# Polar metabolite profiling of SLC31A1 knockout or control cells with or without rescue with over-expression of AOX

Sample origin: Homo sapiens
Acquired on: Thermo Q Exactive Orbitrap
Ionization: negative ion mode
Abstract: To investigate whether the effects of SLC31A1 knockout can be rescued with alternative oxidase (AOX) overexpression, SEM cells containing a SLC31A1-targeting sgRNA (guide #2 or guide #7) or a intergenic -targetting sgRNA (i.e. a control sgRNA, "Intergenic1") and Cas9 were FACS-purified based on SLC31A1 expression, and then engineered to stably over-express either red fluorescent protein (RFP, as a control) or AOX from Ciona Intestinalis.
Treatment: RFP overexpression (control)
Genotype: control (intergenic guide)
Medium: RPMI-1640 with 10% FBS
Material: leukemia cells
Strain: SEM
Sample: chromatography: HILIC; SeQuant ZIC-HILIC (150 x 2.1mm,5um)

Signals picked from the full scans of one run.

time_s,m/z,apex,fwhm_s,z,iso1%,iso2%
544,506.084,2.4e5,4,-,-,-
544,380.093,2.2e5,4,-,-,-
544,333.068,2.0e5,47,-,-,-
544,535.075,1.9e5,27,-,-,-
546,175.004,6.5e5,15,-,-,-
546,161.046,4.6e5,12,-,-,-
546,193.035,4.5e5,9,-,-,-
546,662.105,4.5e5,13,-,-,-
546,441.090,4.3e5,20,-,-,-
546,460.079,4.1e5,21,-,-,-
546,139.023,3.3e5,36,-,-,-
546,234.992,3.2e5,9,-,-,-
546,176.091,2.8e5,6,-,-,-
546,381.049,2.1e5,4,-,-,-
546,551.067,1.9e5,4,-,-,-
546,593.120,1.9e5,18,-,-,-
546,349.079,1.8e5,20,-,-,-
546,433.062,1.8e5,4,-,-,-
546,488.073,1.7e5,4,-,-,-
546,408.006,1.7e5,6,-,-,-
546,339.960,1.6e5,4,-,-,-
547,309.019,4.9e5,11,-,-,-
547,301.057,3.2e5,13,-,-,-
547,398.003,7.7e4,13,-,-,-
547,379.089,7.8e5,18,-,-,-
547,573.033,7.1e5,10,-,-,-
547,138.002,4.2e5,36,-,-,-
547,507.080,4.1e5,22,-,-,-
547,181.992,4.1e5,9,-,-,-
547,381.069,3.8e5,10,-,-,-
547,463.110,2.6e5,4,-,-,-
547,114.020,2.0e5,10,-,-,-
547,571.055,2.0e5,7,-,-,-
547,392.053,1.9e5,25,-,-,-
547,279.073,1.7e5,4,-,-,-
547,393.068,1.6e5,5,-,-,-
547,522.013,1.4e5,4,-,-,-
549,165.020,5.8e5,517,-,-,-
549,396.999,5.2e5,10,-,-,-
549,197.007,4.8e5,16,-,-,-
549,169.015,4.0e5,25,-,-,-
549,389.035,1.9e5,4,-,-,-
549,313.078,1.7e5,4,-,-,-
549,372.032,1.6e5,4,-,-,-
549,574.036,1.3e5,13,-,-,-
549,399.080,1.3e5,4,-,-,-
550,461.075,1.3e6,21,-,-,-
550,368.056,1.3e6,40,-,-,-
550,287.041,7.0e5,9,-,-,-
550,188.056,5.6e5,9,-,-,-
550,88.004,5.5e5,151,-,-,-
550,291.036,5.4e5,11,-,-,-
550,309.047,4.8e5,6,-,-,-
550,219.051,4.7e5,15,-,-,-
550,259.046,4.2e5,17,1,5,-
550,130.015,3.7e5,25,-,-,-
550,139.004,3.3e5,22,-,-,-
550,137.025,2.9e5,61,-,-,-
550,317.033,2.7e5,12,-,-,-
550,407.064,2.2e5,6,-,-,-
550,137.036,2.0e5,12,-,-,-
550,233.031,1.6e5,13,-,-,-
550,285.026,1.6e5,4,-,-,-
550,281.052,1.4e5,18,-,-,-
550,253.057,1.4e5,4,-,-,-
550,575.109,1.3e5,16,-,-,-
550,294.055,1.3e5,4,-,-,-
550,317.052,1.3e5,4,-,-,-
550,458.903,1.1e5,4,-,-,-
550,365.074,1.1e5,4,-,-,-
550,320.063,1.1e5,4,-,-,-
552,80.965,1.1e6,260,-,-,-
552,393.049,7.9e5,25,-,-,-
552,174.959,5.5e5,6,-,-,-
552,133.014,3.9e5,19,-,-,-
552,361.023,3.6e5,21,-,-,-
552,408.060,3.3e5,13,-,-,-
552,489.069,3.2e5,21,-,-,-
552,153.019,2.7e5,24,-,-,-
552,193.008,2.6e5,7,-,-,-
552,462.078,2.5e5,20,-,-,-
552,211.025,2.3e5,6,-,-,-
552,311.063,2.3e5,8,-,-,-
552,360.026,1.9e5,7,-,-,-
552,499.095,1.9e5,10,-,-,-
552,437.021,1.8e5,15,1,11,-
552,319.068,1.5e5,12,-,-,-
552,227.202,1.5e5,4,-,-,-
552,226.036,1.4e5,4,-,-,-
552,493.065,1.4e5,4,-,-,-
552,387.059,1.2e5,19,-,-,-
552,426.097,1.1e5,4,-,-,-
552,288.045,1.0e5,9,-,-,-
552,390.074,8.8e4,4,-,-,-
553,395.065,4.9e5,12,1,19,-
553,223.046,2.0e5,6,-,-,-
553,425.095,4.5e5,37,-,-,-
553,187.025,4.3e5,18,-,-,-
553,201.021,4.1e5,21,-,-,-
553,178.992,4.0e5,134,-,-,-
553,108.004,2.3e5,9,-,-,-
553,431.064,1.5e5,7,-,-,-
553,454.093,1.5e5,4,-,-,-
553,417.067,1.4e5,7,-,-,-
553,348.047,1.3e5,4,-,-,-
553,519.099,1.1e5,4,-,-,-
553,269.030,1.1e5,4,-,-,-
553,428.076,1.1e5,3,-,-,-
553,261.073,9.4e4,4,-,-,-
553,335.079,8.1e4,4,-,-,-
553,338.080,8.0e4,4,-,-,-
553,463.080,7.9e4,22,-,-,-
555,121.030,6.8e5,385,-,-,-
555,221.031,6.1e5,7,-,-,-
555,405.068,4.0e5,25,-,-,-
555,149.046,2.3e5,6,-,-,-
555,210.034,2.2e5,6,-,-,-
555,505.064,2.2e5,15,-,-,-
555,279.939,1.8e5,10,-,-,-
555,254.992,1.7e5,4,-,-,-
555,497.079,1.7e5,6,-,-,-
555,277.145,1.5e5,20,-,-,-
555,338.045,1.3e5,4,-,-,-
555,479.085,1.1e5,15,-,-,-
555,232.946,1.1e5,3,-,-,-
555,325.067,1.1e5,13,-,-,-
555,243.062,1.0e5,4,-,-,-
555,682.134,1.0e5,10,-,-,-
555,278.002,1.0e5,4,-,-,-
555,366.042,9.5e4,4,-,-,-
555,243.015,9.3e4,4,-,-,-
555,563.987,9.2e4,4,-,-,-
555,591.103,9.2e4,3,-,-,-
555,452.105,7.6e4,3,-,-,-
555,370.060,7.5e4,4,-,-,-
555,307.051,7.5e4,4,-,-,-
556,337.042,4.7e5,16,-,-,-
556,331.032,2.7e5,11,1,9,-
556,321.083,2.3e5,34,-,-,-
556,292.067,1.8e5,13,-,-,-
556,361.078,1.5e5,15,-,-,-
556,481.084,1.3e5,18,-,-,-
556,367.090,1.3e5,34,-,-,-
556,226.036,1.2e5,4,-,-,-
556,232.046,1.1e5,6,-,-,-
556,243.051,9.4e4,4,-,-,-
556,521.060,9.2e4,4,-,-,-
556,403.053,8.2e4,4,-,-,-
556,350.977,7.1e4,6,-,-,-
558,251.041,3.7e5,19,1,5,-
558,394.065,2.2e5,20,-,-,-
558,93.035,2.1e5,12,-,-,-
558,381.105,1.9e5,30,-,-,-
558,100.988,1.7e5,7,-,-,-
558,140.983,1.6e5,7,-,-,-
558,246.023,1.4e5,20,-,-,-
558,450.095,9.4e4,4,-,-,-
558,313.059,8.2e4,4,-,-,-
558,478.074,7.3e4,3,-,-,-
558,265.020,7.0e4,4,-,-,-
559,148.994,3.3e5,131,-,-,-
559,174.959,3.1e5,6,-,-,-
559,467.106,3.0e5,12,-,-,-
559,411.105,2.1e5,34,1,9,-
559,451.092,2.0e5,12,-,-,-
559,515.089,1.6e5,10,-,-,-
559,151.994,1.2e5,34,-,-,-
559,293.176,1.0e5,6,-,-,-
559,253.057,9.9e4,6,-,-,-
559,259.985,9.3e4,4,-,-,-
559,381.982,8.8e4,47,-,-,-
559,402.105,8.1e4,9,-,-,-
560,175.090,8.6e5,21,-,-,-
560,363.058,3.8e5,10,-,-,-
560,146.040,2.9e5,4,-,-,-
560,273.025,2.2e5,16,-,-,-
560,102.020,2.2e5,16,-,-,-
560,345.083,2.1e5,12,-,-,-
560,283.265,2.0e5,180,-,-,-
560,149.046,1.8e5,28,-,-,-
560,189.041,1.7e5,36,-,-,-
560,410.029,1.3e5,13,-,-,-
560,164.989,1.2e5,6,-,-,-
560,322.981,1.1e5,25,-,-,-
560,327.034,1.1e5,21,-,-,-
560,296.071,8.1e4,7,-,-,-
560,274.029,7.8e4,4,-,-,-
560,447.058,7.5e4,4,-,-,-
560,338.074,7.1e4,7,-,-,-
560,243.015,6.9e4,3,-,-,-
562,521.116,9.8e4,19,-,-,-
562,74.025,7.2e5,10,-,-,-
562,426.956,5.5e5,23,1,23,8
562,213.982,5.1e5,37,-,-,-
562,295.068,4.9e5,27,-,-,-
562,181.992,2.8e5,36,-,-,-
562,183.030,2.2e5,22,-,-,-
562,229.036,2.1e5,19,-,-,-
562,319.048,2.1e5,18,-,-,-
562,120.999,2.1e5,19,-,-,-
562,166.015,2.0e5,43,-,-,-
562,142.015,1.7e5,31,-,-,-
562,174.974,1.7e5,6,-,-,-
562,189.004,1.6e5,10,-,-,-
562,115.040,1.6e5,33,-,-,-
562,366.069,1.6e5,18,-,-,-
562,143.035,1.5e5,13,-,-,-
562,427.075,1.2e5,16,-,-,-
562,375.057,1.1e5,16,-,-,-
562,262.065,1.1e5,3,-,-,-
562,348.047,8.4e4,4,-,-,-
562,226.036,8.3e4,4,-,-,-
562,399.080,8.1e4,4,-,-,-
562,459.059,8.1e4,4,-,-,-
562,241.036,7.7e4,4,-,-,-
562,364.061,7.1e4,7,-,-,-
562,468.107,6.7e4,18,-,-,-
563,102.056,1.1e6,12,-,-,-
563,104.035,6.4e5,13,-,-,-
563,148.050,5.0e5,12,-,-,-
563,125.025,2.6e5,30,-,-,-
563,147.043,2.3e5,12,-,-,-
563,160.025,2.2e5,21,-,-,-
563,96.977,2.2e5,22,-,-,-
563,164.028,1.4e5,6,-,-,-
563,229.959,1.1e5,7,-,-,-
563,315.082,9.5e4,7,-,-,-
563,84.009,9.5e4,7,-,-,-
563,114.028,8.3e4,9,-,-,-
563,215.020,7.6e4,7,-,-,-
563,427.110,7.2e4,12,-,-,-
565,535.027,1.4e5,17,1,16,-
565,75.009,1.4e6,7,-,-,-
565,175.018,1.3e6,9,-,-,-
565,152.060,9.0e5,12,-,-,-
565,174.964,7.5e5,6,-,-,-
565,129.039,5.3e5,12,-,-,-
565,437.084,3.3e5,15,-,-,-
565,336.066,2.9e5,13,-,-,-
565,141.020,2.7e5,56,-,-,-
565,390.081,2.1e5,10,-,-,-
565,100.012,1.5e5,9,-,-,-
565,118.030,1.3e5,39,-,-,-
565,144.030,1.3e5,24,-,-,-
565,279.073,1.1e5,24,-,-,-
565,185.969,1.0e5,16,-,-,-
565,322.079,8.9e4,10,-,-,-
565,397.099,7.0e4,10,-,-,-
565,269.030,6.9e4,4,-,-,-
566,214.049,1.2e6,13,-,-,-
566,130.051,3.8e5,27,-,-,-
566,344.061,3.7e5,9,-,-,-
566,168.028,3.6e5,13,-,-,-
566,95.980,3.0e5,136,-,-,-
566,203.020,2.3e5,19,-,-,-
566,278.999,1.8e5,23,1,6,-
566,159.030,1.6e5,25,-,-,-
566,137.036,1.6e5,25,-,-,-
568,534.123,4.7e5,6,1,38,-
568,123.999,1.5e6,43,-,-,-
568,71.014,6.6e5,7,-,-,-
568,201.982,2.7e5,60,-,-,-
568,143.072,1.2e5,25,-,-,-
568,227.961,1.1e5,21,-,-,-
568,350.074,1.0e5,8,-,-,-
568,366.971,9.8e4,10,-,-,-
568,152.035,8.1e4,12,-,-,-
568,242.176,8.1e4,4,-,-,-
569,329.113,2.6e5,7,-,-,-
569,175.034,9.3e5,12,-,-,-
569,154.028,3.6e5,13,-,-,-
569,401.017,2.5e5,10,-,-,-
569,175.044,1.9e5,13,-,-,-
569,177.004,1.5e5,7,-,-,-
569,136.994,1.4e5,19,-,-,-
569,197.978,1.4e5,6,-,-,-
569,168.013,1.1e5,18,-,-,-
569,345.047,1.0e5,18,-,-,-
569,140.035,8.5e4,6,-,-,-
569,439.111,8.5e4,22,-,-,-
569,505.143,7.5e4,9,-,-,-
569,223.046,7.5e4,5,-,-,-
569,112.040,7.5e4,10,-,-,-
569,233.155,7.1e4,4,-,-,-
571,358.092,1.8e5,9,-,-,-
571,167.035,1.5e5,16,-,-,-
571,146.025,1.4e5,15,-,-,-
571,153.031,1.2e5,34,-,-,-
571,733.187,1.0e5,9,-,-,-
571,171.067,1.0e5,12,-,-,-
571,261.073,8.3e4,4,-,-,-
572,550.118,6.5e5,11,1,22,4
572,122.985,5.0e5,12,-,-,-
572,218.036,3.8e5,13,-,-,-
572,152.012,3.2e5,12,-,-,-
572,183.062,3.1e5,12,-,-,-
572,205.036,2.8e5,19,-,-,-
572,242.080,2.1e5,12,-,-,-
572,220.033,1.9e5,7,-,-,-
572,88.040,1.6e5,22,-,-,-
572,280.036,1.5e5,9,-,-,-
572,125.002,1.3e5,27,-,-,-
572,150.002,1.0e5,10,-,-,-
572,123.056,9.2e4,9,-,-,-
572,135.056,9.1e4,9,-,-,-
572,121.041,9.0e4,7,-,-,-
572,303.054,7.1e4,16,-,-,-
572,276.073,6.8e4,22,-,-,-
574,168.043,1.3e6,13,-,-,-
574,78.959,7.9e5,10,-,-,-
574,374.087,7.1e5,12,-,-,-
574,100.040,3.4e5,37,-,-,-
574,225.065,3.0e5,13,-,-,-
574,251.024,2.8e5,11,-,-,-
574,95.962,2.1e5,12,-,-,-
574,228.064,1.9e5,9,-,-,-
574,154.003,1.7e5,6,-,-,-
574,153.990,1.7e5,6,-,-,-
574,283.067,1.5e5,19,-,-,-
574,115.076,1.2e5,22,-,-,-
574,110.991,1.2e5,28,-,-,-
574,164.989,1.1e5,12,-,-,-
574,84.009,1.1e5,21,-,-,-
574,200.986,9.6e4,9,-,-,-
574,387.067,9.0e4,21,-,-,-
574,308.069,9.0e4,12,-,-,-
575,137.041,8.5e5,10,-,-,-
575,72.993,2.9e5,18,-,-,-
575,197.977,1.3e5,7,-,-,-
575,155.035,1.2e5,18,-,-,-
575,306.066,1.1e5,12,-,-,-
575,375.090,9.7e4,12,-,-,-
577,433.083,1.5e5,24,-,-,-
577,307.065,7.6e5,13,-,-,-
577,686.126,6.7e5,10,1,29,11
577,175.033,4.2e5,10,-,-,-
577,331.049,2.9e5,9,-,-,-
577,477.070,2.8e5,14,-,-,-
577,200.998,2.2e5,163,-,-,-
577,213.002,2.0e5,13,-,-,-
577,96.009,1.9e5,47,-,-,-
577,171.030,1.7e5,33,-,-,-
577,568.130,1.5e5,21,1,17,-
577,300.050,1.4e5,11,-,-,-
577,172.958,1.4e5,9,-,-,-
577,297.083,1.3e5,6,-,-,-
577,197.057,1.2e5,9,-,-,-
577,525.038,1.1e5,13,1,18,-
577,432.083,1.1e5,16,-,-,-
577,181.014,1.0e5,12,-,-,-
577,494.084,8.4e4,19,-,-,-
577,198.061,8.2e4,12,-,-,-
577,268.076,7.9e4,13,-,-,-
577,476.073,7.7e4,13,-,-,-
577,330.053,7.1e4,9,-,-,-
578,319.031,1.2e6,14,1,12,-
578,353.054,1.6e5,18,-,-,-
578,127.999,7.0e5,53,-,-,-
578,433.080,2.3e5,15,1,15,-
578,405.085,1.8e5,10,-,-,-
578,146.025,1.0e5,12,-,-,-
578,125.995,9.7e4,9,-,-,-
578,154.048,9.6e4,21,-,-,-
578,109.030,8.8e4,6,-,-,-
578,129.092,7.9e4,15,-,-,-
578,689.130,6.9e4,13,-,-,-
580,267.072,5.7e5,17,-,-,-
580,566.115,5.3e5,18,1,21,-
580,274.057,2.5e5,21,-,-,-
580,523.074,2.1e5,12,-,-,-
580,469.085,1.7e5,13,1,14,-
580,156.001,1.3e5,19,-,-,-
580,161.036,1.1e5,22,-,-,-
580,157.087,1.1e5,22,-,-,-
580,511.075,1.0e5,19,-,-,-
580,280.983,1.0e5,4,-,-,-
580,166.055,9.4e4,24,-,-,-
580,312.086,8.7e4,16,-,-,-
581,71.014,1.2e6,9,-,-,-
581,257.982,5.8e5,4,-,-,-
581,393.068,3.0e5,20,-,-,-
581,395.084,2.6e5,16,-,-,-
581,147.023,2.0e5,16,-,-,-
581,100.012,1.7e5,12,-,-,-
581,129.014,1.6e5,6,-,-,-
581,291.084,1.2e5,9,-,-,-
581,259.985,9.1e4,4,-,-,-
581,350.976,7.2e4,4,-,-,-
582,249.062,5.1e5,16,-,-,-
583,193.036,1.0e6,16,1,12,-
583,207.051,1.7e5,28,-,-,-
583,353.073,1.6e5,12,-,-,-
583,585.129,1.4e5,16,-,-,-
583,185.987,9.4e4,7,-,-,-
584,275.041,1.4e6,25,-,-,-
584,363.035,7.9e5,10,1,10,-
584,381.048,7.7e5,18,1,16,-
584,219.051,7.5e5,16,-,-,-
584,584.125,5.3e5,17,-,-,-
584,359.063,3.9e5,15,1,19,-
